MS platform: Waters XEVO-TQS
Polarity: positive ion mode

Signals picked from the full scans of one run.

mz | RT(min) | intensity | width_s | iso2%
536.973 | 10.97 | 2.6e7 | 161 | -
536.845 | 10.97 | 2.4e7 | 175 | -
537.037 | 10.99 | 2.5e7 | 163 | -
537.165 | 10.99 | 2.4e7 | 179 | -
609.561 | 11.01 | 6.7e7 | 177 | -
610.713 | 11.01 | 4.8e7 | 166 | -
611.673 | 11.01 | 4.0e7 | 173 | -
611.481 | 11.03 | 3.7e7 | 169 | -
536.525 | 11.03 | 2.4e7 | 163 | -
537.229 | 11.08 | 2.4e7 | 167 | -
536.333 | 11.10 | 3.0e7 | 163 | -
536.077 | 11.13 | 4.2e7 | 159 | -
536.717 | 11.15 | 2.5e7 | 163 | -
535.501 | 11.18 | 3.1e7 | 161 | -
537.101 | 11.20 | 2.4e7 | 182 | -
610.457 | 11.27 | 5.6e7 | 163 | -
609.369 | 11.29 | 3.2e7 | 162 | -
536.909 | 11.29 | 2.5e7 | 160 | -
536.013 | 11.32 | 4.5e7 | 149 | -
536.461 | 11.45 | 2.5e7 | 163 | -
